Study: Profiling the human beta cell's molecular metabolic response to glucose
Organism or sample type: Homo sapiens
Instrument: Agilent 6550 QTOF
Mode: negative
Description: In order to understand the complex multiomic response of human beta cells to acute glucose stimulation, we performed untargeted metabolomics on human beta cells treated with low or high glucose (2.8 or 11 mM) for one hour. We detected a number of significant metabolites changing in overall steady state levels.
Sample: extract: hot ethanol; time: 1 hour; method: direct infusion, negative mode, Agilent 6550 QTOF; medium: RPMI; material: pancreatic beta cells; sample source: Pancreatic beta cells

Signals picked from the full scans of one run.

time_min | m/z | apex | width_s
0.70 | 306.898 | 1.5e4 | 5
0.70 | 582.150 | 1.4e4 | 5
0.70 | 839.557 | 1.1e4 | 6
0.70 | 758.253 | 1.0e4 | 4
0.70 | 348.885 | 1.0e4 | 4
0.70 | 114.056 | 1.0e4 | 5
0.72 | 866.584 | 1.8e4 | 6
0.72 | 302.064 | 1.5e4 | 6
0.72 | 167.041 | 1.3e4 | 6
0.72 | 561.141 | 1.2e4 | 6
0.72 | 147.030 | 1.1e4 | 4
0.72 | 880.540 | 1.1e4 | 4
0.72 | 771.567 | 1.0e4 | 6
0.73 | 826.606 | 2.3e4 | 9
0.73 | 840.568 | 1.7e4 | 7
0.73 | 741.570 | 1.6e4 | 7
0.73 | 799.239 | 1.4e4 | 4
0.73 | 206.945 | 1.3e4 | 5
0.73 | 849.599 | 1.3e4 | 9
0.73 | 540.050 | 1.2e4 | 7
0.73 | 541.157 | 1.0e4 | 4
0.73 | 456.062 | 8.9e3 | 5
0.73 | 441.011 | 8.7e3 | 4
0.74 | 139.007 | 8.9e4 | 17
0.74 | 414.256 | 2.9e4 | 14
0.74 | 399.024 | 1.2e4 | 6
0.74 | 482.078 | 1.2e4 | 5
0.74 | 514.260 | 1.2e4 | 5
0.75 | 440.090 | 2.4e4 | 6
0.75 | 357.038 | 1.4e4 | 5
0.75 | 383.048 | 1.1e4 | 6
0.75 | 653.437 | 8.5e3 | 6
0.76 | 398.102 | 1.1e5 | 7
0.76 | 345.087 | 5.7e4 | 7
0.76 | 325.081 | 2.4e4 | 6
0.76 | 376.121 | 2.2e4 | 8
0.76 | 305.076 | 1.9e4 | 6
0.76 | 344.091 | 1.5e4 | 6
0.76 | 606.072 | 1.2e4 | 6
0.76 | 267.065 | 1.1e4 | 6
0.76 | 414.076 | 9.5e3 | 5
0.78 | 367.104 | 1.1e4 | 4
0.79 | 534.226 | 2.0e4 | 11
0.79 | 488.236 | 1.4e4 | 8
0.82 | 513.273 | 2.3e4 | 10
